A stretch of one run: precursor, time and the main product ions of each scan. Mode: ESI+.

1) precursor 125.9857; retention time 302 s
120.974 [74]  102.971 [245]  84.960 [999]  84.042 [49]

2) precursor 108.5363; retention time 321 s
106.016 [293]  96.008 [525]  95.032 [293]  95.011 [323]  87.004 [999]

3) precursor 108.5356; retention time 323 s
100.030 [295]  96.010 [431]  87.024 [318]  87.004 [999]  86.009 [375]

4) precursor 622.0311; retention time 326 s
622.031 [999]  580.836 [54]  547.777 [51]  530.808 [69]  528.970 [51]  507.809 [71]  505.293 [73]  486.807 [86]  480.774 [56]  479.811 [71]  471.455 [73]  459.803 [69]  451.375 [62]  424.294 [56]  393.974 [94]  382.148 [56]  369.810 [51]  349.960 [159]  334.995 [51]  314.938 [69]  291.909 [62]  289.932 [58]  287.034 [51]  269.931 [96]  228.918 [54]  211.081 [58]  123.009 [66]  122.988 [73]

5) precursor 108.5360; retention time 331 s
100.022 [423]  98.952 [220]  96.010 [999]  95.992 [576]  87.005 [847]

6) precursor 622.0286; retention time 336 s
622.028 [999]  571.032 [49]  554.796 [106]  540.005 [119]  493.979 [55]  493.926 [47]  492.052 [51]  482.809 [57]  480.777 [45]  478.389 [94]  473.800 [51]  441.939 [47]  432.389 [55]  419.485 [96]  411.087 [55]  398.741 [63]  372.863 [63]  352.903 [47]  311.954 [55]  308.932 [57]  302.885 [63]  291.038 [53]  248.929 [49]  212.909 [51]  198.899 [66]  188.098 [53]  129.057 [55]  121.837 [65]

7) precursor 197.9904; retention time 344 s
194.990 [87]  194.955 [138]  192.986 [332]  187.072 [91]  185.045 [43]  175.977 [170]  175.950 [111]  174.974 [999]  171.967 [162]  171.034 [107]  162.961 [95]  160.995 [63]  160.029 [111]  158.968 [83]  158.000 [170]  157.153 [111]  157.126 [154]  156.975 [83]  125.004 [186]  123.106 [83]  120.957 [83]

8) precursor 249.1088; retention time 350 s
249.109 [999]  238.019 [115]  230.982 [56]  229.918 [101]  221.930 [147]  214.954 [126]  214.001 [91]  207.981 [98]  204.026 [73]  203.001 [52]  192.936 [73]  191.944 [115]  184.968 [73]  177.910 [49]  170.955 [73]  125.083 [70]  109.067 [87]  99.044 [66]

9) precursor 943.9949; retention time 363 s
943.988 [999]  941.213 [81]  939.843 [85]  939.482 [97]  868.842 [105]  844.627 [85]  834.950 [81]  831.637 [101]  826.682 [85]  792.605 [97]  787.681 [151]  781.643 [89]  774.670 [120]  710.889 [97]  648.639 [105]  622.660 [105]  612.104 [89]  590.692 [120]  557.747 [81]  533.955 [101]  525.015 [81]  498.267 [97]  497.831 [132]  286.950 [97]  259.166 [101]  258.877 [97]  209.108 [85]  135.000 [132]

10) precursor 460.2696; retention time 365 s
460.269 [199]  432.488 [37]  430.143 [35]  420.192 [45]  419.845 [63]  416.212 [156]  415.206 [512]  415.085 [72]  409.862 [34]  394.833 [69]  374.848 [44]  368.357 [50]  352.878 [44]  328.862 [35]  295.125 [47]  285.050 [41]  281.139 [183]  277.846 [34]  273.951 [57]  246.925 [47]  240.920 [34]  205.158 [32]  135.081 [297]  133.063 [59]  129.055 [145]  120.089 [51]  119.084 [999]  117.069 [44]

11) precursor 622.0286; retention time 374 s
622.029 [999]  575.756 [50]  561.068 [59]  556.744 [55]  553.052 [76]  540.787 [109]  540.000 [78]  538.769 [59]  504.831 [59]  478.993 [55]  477.993 [62]  453.967 [47]  436.787 [66]  421.831 [52]  418.902 [55]  403.300 [47]  390.852 [64]  382.780 [76]  360.860 [57]  359.049 [64]  339.293 [47]  316.839 [71]  306.893 [64]  291.941 [57]  289.949 [64]  265.945 [62]  254.937 [50]  247.930 [59]

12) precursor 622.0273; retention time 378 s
622.031 [999]  618.721 [99]  600.457 [90]  572.957 [71]  558.267 [90]  558.036 [158]  540.011 [173]  528.806 [127]  526.794 [71]  524.152 [77]  495.995 [74]  489.804 [71]  476.001 [102]  449.431 [77]  448.325 [114]  445.326 [93]  420.135 [90]  413.980 [74]  389.865 [87]  372.859 [93]  353.944 [93]  325.166 [87]  293.037 [74]  269.926 [74]  256.955 [96]  247.932 [77]  239.068 [74]  200.022 [71]

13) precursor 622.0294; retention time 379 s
622.036 [999]  603.844 [58]  581.756 [58]  572.795 [60]  560.974 [49]  558.007 [45]  546.765 [68]  545.104 [49]  540.005 [68]  539.757 [60]  536.138 [54]  531.027 [51]  529.959 [82]  511.382 [51]  488.961 [64]  487.041 [45]  478.977 [113]  468.806 [62]  459.135 [62]  455.383 [47]  428.831 [45]  411.971 [54]  393.972 [124]  331.958 [105]  302.872 [58]  227.955 [47]  204.973 [51]  167.936 [60]

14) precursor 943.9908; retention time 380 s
943.993 [999]  882.643 [89]  880.507 [81]  859.108 [170]  845.817 [177]  836.850 [104]  831.276 [135]  830.229 [127]  828.778 [123]  818.700 [96]  818.582 [81]  779.007 [81]  750.716 [127]  731.377 [108]  701.731 [104]  667.749 [89]  653.412 [81]  645.700 [81]  612.358 [96]  608.215 [104]  576.274 [77]  562.728 [193]  539.721 [104]  534.870 [131]  467.278 [123]  458.736 [100]  409.032 [143]  390.838 [108]

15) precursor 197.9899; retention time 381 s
193.973 [75]  185.089 [99]  183.115 [146]  179.138 [122]  176.968 [217]  176.015 [495]  174.973 [999]  170.069 [151]  158.963 [90]  155.997 [184]  138.952 [108]  121.093 [94]  115.958 [259]  106.994 [132]

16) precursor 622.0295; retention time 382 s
622.024 [999]  599.805 [51]  573.978 [79]  562.785 [64]  558.012 [49]  556.803 [64]  554.740 [53]  551.804 [53]  528.755 [45]  528.161 [45]  518.503 [96]  496.319 [75]  495.802 [53]  489.309 [62]  488.053 [47]  464.809 [47]  445.227 [47]  429.340 [68]  413.959 [96]  378.970 [75]  366.141 [45]  358.113 [56]  331.216 [47]  328.166 [71]  322.117 [56]  290.929 [130]  245.930 [45]  238.886 [47]

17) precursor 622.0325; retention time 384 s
622.031 [999]  610.488 [83]  578.810 [73]  565.914 [73]  564.791 [73]  548.709 [65]  540.018 [121]  500.737 [65]  493.803 [89]  491.311 [83]  477.998 [70]  446.884 [67]  421.332 [62]  414.300 [70]  413.973 [70]  413.782 [67]  395.944 [73]  389.835 [129]  351.919 [67]  349.969 [116]  343.364 [75]  332.947 [108]  321.101 [67]  307.953 [67]  295.174 [89]  293.871 [75]  247.933 [110]  246.925 [78]

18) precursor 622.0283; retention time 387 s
622.028 [999]  620.082 [85]  602.769 [93]  597.238 [68]  592.852 [74]  574.000 [66]  569.346 [77]  540.005 [153]  535.482 [71]  528.837 [79]  513.821 [63]  497.815 [90]  492.066 [66]  469.138 [74]  467.829 [93]  466.904 [77]  458.368 [63]  447.804 [88]  436.882 [118]  411.950 [63]  392.351 [66]  360.867 [77]  335.064 [68]  289.988 [85]  248.045 [60]  244.907 [71]  208.963 [60]  83.022 [66]

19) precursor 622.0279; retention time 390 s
622.031 [999]  600.374 [63]  561.991 [63]  541.093 [58]  540.011 [133]  520.804 [55]  494.792 [81]  487.409 [71]  475.932 [92]  457.985 [55]  453.181 [76]  446.806 [84]  443.831 [55]  415.836 [65]  413.973 [65]  412.804 [60]  382.811 [89]  352.024 [73]  336.333 [86]  332.940 [65]  327.951 [63]  310.377 [102]  266.951 [73]  245.924 [58]  232.932 [52]  228.911 [58]  206.968 [60]  196.972 [73]

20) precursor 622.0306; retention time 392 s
622.023 [999]  606.817 [156]  602.032 [112]  566.336 [151]  559.239 [117]  540.000 [290]  488.725 [108]  475.989 [143]  466.813 [125]  455.987 [182]  441.071 [143]  420.463 [130]  416.960 [121]  403.869 [108]  397.872 [130]  393.968 [112]  391.158 [104]  375.979 [151]  350.361 [108]  305.842 [130]  272.909 [117]  269.943 [108]  267.940 [112]  247.929 [108]  245.937 [117]  214.904 [104]  212.918 [186]  186.960 [117]

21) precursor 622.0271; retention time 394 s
622.029 [999]  620.294 [48]  619.287 [135]  618.430 [53]  582.591 [59]  578.984 [42]  575.493 [44]  563.221 [44]  562.870 [48]  542.783 [48]  540.015 [49]  459.332 [55]  448.778 [60]  448.449 [55]  440.844 [42]  437.748 [55]  417.736 [62]  393.963 [64]  357.213 [86]  354.827 [62]  324.174 [51]  322.004 [57]  288.920 [44]  287.946 [55]  283.023 [139]  274.931 [55]  167.021 [82]  157.006 [44]

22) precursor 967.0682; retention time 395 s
928.609 [65]  926.589 [54]  923.975 [54]  923.020 [260]  922.017 [999]  905.709 [54]  900.939 [62]  865.228 [78]  834.616 [62]  794.648 [75]  790.984 [65]  790.808 [54]  789.987 [101]  755.116 [86]  736.181 [60]  678.953 [52]  632.681 [54]  611.832 [57]  565.952 [148]  544.968 [62]  458.825 [73]  434.909 [52]  434.360 [83]  433.937 [54]  334.830 [52]  321.937 [62]  214.122 [73]  174.017 [65]

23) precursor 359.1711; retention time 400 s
359.175 [999]  353.184 [45]  336.166 [63]  312.950 [85]  311.064 [100]  299.906 [45]  286.904 [58]  279.901 [46]  279.053 [67]  279.004 [61]  278.141 [123]  274.161 [46]  271.927 [54]  262.913 [78]  253.912 [59]  244.906 [65]  244.883 [61]  233.037 [97]  228.053 [76]  200.038 [76]  180.014 [43]  173.016 [43]  172.942 [50]  158.032 [71]  156.035 [178]  147.029 [43]  92.060 [45]  81.071 [45]

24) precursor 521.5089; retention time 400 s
519.309 [109]  515.270 [146]  511.226 [112]  507.919 [97]  507.493 [187]  499.291 [168]  498.994 [109]  498.489 [352]  458.165 [105]  457.809 [105]  441.986 [101]  441.300 [135]  420.317 [138]  419.850 [101]  396.852 [191]  350.265 [101]  338.309 [157]  338.282 [232]  337.277 [999]  321.924 [105]  314.293 [94]  304.270 [123]  302.918 [101]  291.901 [94]  265.260 [109]  261.092 [97]  166.918 [135]  121.996 [105]

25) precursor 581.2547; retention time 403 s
581.256 [999]  579.142 [120]  551.869 [123]  539.508 [84]  536.466 [100]  515.768 [94]  492.833 [78]  492.549 [91]  487.258 [84]  474.201 [113]  467.515 [81]  466.325 [78]  464.804 [87]  444.478 [103]  432.265 [81]  417.838 [78]  398.857 [84]  396.436 [110]  396.169 [100]  393.111 [81]  385.282 [81]  377.889 [84]  359.864 [87]  301.173 [110]  227.119 [171]  209.084 [74]  187.087 [81]  169.046 [78]

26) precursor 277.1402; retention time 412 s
277.138 [999]  275.268 [58]  271.087 [54]  254.954 [79]  252.893 [66]  244.926 [120]  239.980 [95]  234.950 [535]  233.133 [75]  231.174 [91]  230.930 [79]  216.962 [95]  203.027 [66]  193.943 [120]  182.998 [83]  172.031 [112]  170.964 [87]  170.928 [87]  167.025 [75]  166.062 [116]  165.046 [124]  159.116 [116]  156.038 [207]  149.017 [116]  131.001 [70]  121.098 [133]  118.028 [124]  99.985 [120]

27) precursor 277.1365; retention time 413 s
277.139 [999]  267.049 [56]  266.946 [94]  257.969 [82]  252.953 [66]  248.014 [89]  245.047 [68]  235.951 [45]  234.959 [57]  229.993 [71]  226.931 [47]  221.117 [47]  207.054 [57]  207.014 [57]  202.041 [47]  196.118 [63]  167.025 [56]  165.040 [50]  158.999 [54]  157.988 [52]  156.036 [224]  149.015 [90]  131.003 [115]  129.069 [45]  118.000 [50]  114.988 [43]  107.075 [56]  79.055 [43]

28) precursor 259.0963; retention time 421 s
259.099 [999]  256.938 [44]  253.929 [24]  252.947 [173]  248.941 [39]  246.947 [35]  244.068 [51]  236.948 [74]  234.941 [154]  231.059 [32]  230.052 [51]  229.078 [56]  229.051 [220]  227.071 [74]  222.942 [35]  217.052 [35]  217.025 [26]  214.965 [32]  213.938 [33]  202.024 [56]  201.052 [24]  198.916 [38]  187.075 [37]  172.075 [40]  171.084 [28]  158.074 [28]  145.067 [28]  87.083 [24]

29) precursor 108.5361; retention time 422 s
104.037 [215]  98.014 [313]  96.012 [304]  95.036 [245]  89.011 [323]  87.004 [999]  81.997 [333]  78.000 [313]

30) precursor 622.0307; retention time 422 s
622.034 [999]  619.233 [108]  547.445 [99]  521.399 [80]  497.493 [102]  481.305 [80]  477.995 [114]  476.003 [86]  459.945 [80]  456.014 [111]  428.819 [89]  423.862 [71]  416.496 [68]  378.964 [77]  368.117 [83]  360.880 [111]  357.031 [74]  310.968 [83]  309.955 [154]  289.964 [80]  276.852 [77]  274.937 [68]  244.914 [96]  238.946 [74]  233.021 [92]  229.083 [74]  210.918 [74]  132.926 [68]

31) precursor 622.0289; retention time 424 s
622.027 [999]  591.476 [86]  574.036 [82]  558.738 [100]  551.438 [93]  534.255 [150]  532.791 [111]  529.770 [125]  518.348 [82]  501.746 [86]  498.317 [78]  496.761 [125]  461.290 [118]  449.838 [89]  353.947 [93]  352.939 [82]  349.970 [118]  329.951 [114]  319.167 [114]  311.374 [93]  272.937 [86]  267.942 [96]  266.928 [93]  255.003 [89]  250.905 [82]  244.989 [96]  204.971 [118]  196.879 [89]

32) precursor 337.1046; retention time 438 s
337.105 [999]  335.214 [116]  335.017 [95]  332.889 [83]  326.919 [70]  323.922 [87]  317.935 [54]  316.894 [62]  313.931 [83]  310.069 [103]  299.944 [132]  299.892 [66]  296.110 [140]  295.917 [178]  277.153 [91]  276.887 [83]  269.913 [116]  266.189 [103]  261.059 [103]  248.843 [91]  225.891 [78]  223.939 [78]  220.965 [116]  215.944 [62]  180.959 [78]  175.992 [99]  161.119 [83]

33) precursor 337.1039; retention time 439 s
337.104 [999]  331.368 [97]  329.892 [77]  317.943 [97]  312.935 [89]  310.099 [64]  309.902 [109]  308.884 [68]  292.886 [109]  287.709 [60]  287.353 [52]  287.016 [109]  282.992 [97]  262.026 [72]  253.884 [113]  250.935 [89]  243.144 [109]  236.953 [81]  207.945 [117]  169.014 [113]  123.115 [68]  81.069 [60]

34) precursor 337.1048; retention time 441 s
337.106 [999]  335.213 [124]  334.974 [78]  330.931 [82]  326.917 [78]  325.024 [75]  318.153 [53]  314.931 [82]  314.869 [60]  312.925 [71]  310.908 [78]  308.901 [100]  299.905 [142]  296.881 [60]  271.949 [96]  250.936 [50]  179.051 [89]  161.133 [100]

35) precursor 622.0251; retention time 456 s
622.026 [999]  597.538 [65]  597.385 [60]  581.264 [65]  553.093 [108]  538.405 [63]  526.415 [94]  517.696 [65]  516.935 [58]  486.885 [84]  478.002 [60]  467.836 [70]  466.819 [84]  465.216 [67]  463.791 [77]  450.841 [84]  450.794 [60]  437.831 [89]  415.284 [72]  390.349 [84]  358.891 [77]  308.976 [65]  287.947 [87]  286.957 [77]  248.923 [89]  247.924 [65]  245.937 [79]  206.966 [79]

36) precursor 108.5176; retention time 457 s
105.511 [56]  102.383 [32]  98.512 [999]  97.516 [122]  96.824 [90]  96.011 [93]  90.502 [93]  89.507 [178]  88.008 [96]  87.005 [367]

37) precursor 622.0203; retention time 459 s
603.982 [949]  602.751 [574]  554.673 [599]  541.211 [699]  540.011 [974]  505.974 [824]  504.809 [649]  503.775 [749]  496.255 [649]  489.306 [999]  487.851 [699]  472.914 [824]  452.821 [624]  432.840 [899]  413.843 [574]  401.872 [599]  399.042 [574]  373.972 [549]  338.980 [574]  288.934 [649]  275.033 [824]  269.939 [749]  265.952 [599]  247.924 [599]  214.989 [524]  205.014 [574]  152.951 [599]  134.941 [549]

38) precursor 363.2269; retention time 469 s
361.681 [103]  361.057 [57]  358.851 [61]  346.891 [73]  341.917 [80]  338.901 [237]  323.244 [103]  320.866 [84]  319.197 [69]  318.740 [80]  313.919 [69]  303.065 [96]  300.869 [119]  298.884 [73]  294.015 [111]  270.935 [96]  255.926 [69]  254.890 [65]  253.899 [107]  252.903 [96]  226.954 [92]  188.023 [50]  113.120 [126]  98.984 [999]

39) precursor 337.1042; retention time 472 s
337.100 [999]  335.223 [117]  335.137 [60]  331.926 [74]  326.920 [81]  314.948 [95]  312.926 [138]  310.125 [88]  308.895 [88]  295.922 [71]  294.914 [95]  293.914 [131]  292.898 [95]  267.286 [49]  267.202 [159]  257.960 [64]  224.938 [120]  223.095 [81]  202.997 [92]  186.876 [78]  173.117 [67]  98.979 [131]

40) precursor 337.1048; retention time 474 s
337.100 [999]  333.148 [68]  329.401 [68]  324.365 [59]  323.225 [74]  320.917 [88]  318.938 [59]  308.911 [156]  298.911 [57]  294.918 [65]  294.892 [76]  293.986 [68]  290.896 [79]  288.900 [105]  286.130 [85]  276.906 [68]  266.010 [31]  252.865 [34]  247.119 [42]  170.154 [68]  133.069 [91]  99.985 [96]  98.984 [85]

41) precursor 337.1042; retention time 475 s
337.104 [999]  335.251 [65]  334.919 [104]  331.887 [104]  325.389 [122]  315.096 [61]  315.001 [97]  309.906 [79]  308.913 [305]  306.907 [151]  304.887 [79]  303.888 [108]  300.903 [86]  294.921 [90]  290.899 [122]  273.914 [115]  271.933 [57]  257.104 [65]  254.855 [83]  248.899 [57]  244.926 [108]  242.125 [61]  232.981 [65]  215.026 [54]  206.880 [101]  165.041 [115]  121.002 [68]  98.982 [86]

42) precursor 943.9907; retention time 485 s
943.980 [999]  941.482 [94]  903.011 [110]  900.635 [118]  894.592 [98]  866.601 [98]  864.645 [135]  859.692 [126]  849.705 [102]  841.131 [94]  840.973 [86]  839.627 [114]  826.484 [167]  816.628 [139]  815.131 [86]  772.604 [90]  740.661 [90]  718.398 [102]  701.198 [86]  695.691 [110]  650.705 [184]  614.700 [179]  568.966 [106]  519.308 [114]  493.231 [135]  370.990 [135]  335.948 [110]  267.285 [155]

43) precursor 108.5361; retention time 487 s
105.011 [394]  98.011 [520]  96.007 [859]  87.004 [999]  77.999 [436]

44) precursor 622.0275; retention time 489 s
622.029 [999]  620.438 [96]  619.438 [83]  607.255 [116]  599.455 [80]  580.469 [83]  579.869 [65]  577.101 [70]  575.787 [85]  539.987 [85]  535.001 [65]  514.885 [65]  481.464 [75]  458.154 [75]  457.963 [65]  438.869 [72]  420.824 [85]  393.970 [114]  385.319 [67]  376.976 [67]  365.376 [101]  364.285 [65]  310.988 [72]  287.936 [72]  272.944 [91]  269.941 [70]  229.145 [91]  204.006 [62]

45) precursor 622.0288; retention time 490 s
622.029 [999]  620.451 [93]  619.442 [91]  597.774 [81]  573.855 [76]  572.462 [62]  570.758 [103]  566.445 [62]  540.003 [72]  514.789 [67]  504.826 [62]  477.973 [62]  413.995 [65]  411.982 [91]  401.143 [84]  391.894 [88]  333.160 [62]  293.209 [60]  292.937 [74]  290.007 [69]  289.948 [72]  289.886 [74]  288.934 [72]  286.924 [79]  249.989 [62]  229.148 [60]  190.913 [88]  177.167 [62]

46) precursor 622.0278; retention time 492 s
622.024 [999]  620.429 [81]  618.416 [81]  573.522 [88]  558.132 [94]  556.858 [91]  540.018 [124]  527.784 [163]  509.246 [78]  487.836 [85]  480.995 [98]  475.448 [81]  473.361 [88]  449.886 [91]  445.826 [117]  435.065 [160]  433.820 [78]  429.067 [101]  404.770 [104]  400.740 [104]  393.966 [111]  390.854 [120]  366.870 [88]  345.189 [81]  313.113 [91]  281.187 [88]  185.979 [133]  177.983 [88]

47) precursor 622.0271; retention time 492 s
622.028 [999]  620.441 [78]  619.426 [60]  585.773 [56]  558.018 [58]  554.776 [95]  501.299 [54]  480.017 [95]  479.348 [56]  473.821 [54]  461.834 [56]  452.796 [54]  448.754 [63]  416.080 [95]  412.871 [58]  400.947 [60]  399.857 [78]  396.812 [54]  393.970 [88]  392.825 [54]  391.974 [56]  330.881 [54]  310.998 [56]  289.947 [84]  283.923 [58]  274.947 [63]  267.937 [84]  254.132 [54]

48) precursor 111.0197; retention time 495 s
109.005 [176]  101.008 [188]  99.013 [570]  98.008 [194]  97.028 [194]  97.011 [206]  96.007 [958]  88.023 [999]  87.005 [958]

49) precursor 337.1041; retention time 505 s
337.104 [999]  335.148 [29]  330.913 [67]  329.882 [81]  326.913 [43]  320.285 [38]  319.290 [88]  317.153 [40]  315.905 [40]  314.924 [45]  312.959 [45]  308.905 [59]  301.904 [33]  301.168 [131]  300.914 [43]  296.339 [40]  294.925 [38]  293.891 [90]  290.901 [95]  276.870 [29]  272.880 [48]  271.227 [69]  271.078 [71]  266.858 [67]  117.998 [55]  113.132 [59]  98.986 [74]

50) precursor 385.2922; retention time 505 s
385.290 [999]  383.281 [33]  383.068 [46]  379.075 [41]  374.196 [76]  360.938 [52]  357.052 [60]  343.213 [62]  335.082 [65]  334.224 [60]  324.867 [76]  315.913 [71]  307.900 [60]  297.279 [71]  292.899 [68]  283.313 [76]  238.985 [100]  222.956 [46]  214.130 [68]  158.981 [46]  145.001 [92]

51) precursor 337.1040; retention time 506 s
337.102 [999]  328.326 [73]  327.403 [73]  324.878 [70]  319.277 [210]  312.913 [87]  308.906 [43]  306.265 [40]  303.119 [110]  297.052 [50]  294.917 [90]  278.881 [83]  276.908 [70]  275.941 [50]  260.917 [107]  247.911 [90]  234.968 [90]  234.866 [50]  213.877 [107]  151.061 [63]  123.120 [123]

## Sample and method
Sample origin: Citrus sinensis
Acquired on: maXis 4G
Preparation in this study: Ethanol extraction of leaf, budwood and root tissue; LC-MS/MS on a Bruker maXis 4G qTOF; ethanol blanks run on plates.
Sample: health: Survivor; genotype: rootstock Swingle; strain: Hamlin scion; setting: orchard grove; material: Budwood; disease rating: 1; extract: ethanol
Dataset: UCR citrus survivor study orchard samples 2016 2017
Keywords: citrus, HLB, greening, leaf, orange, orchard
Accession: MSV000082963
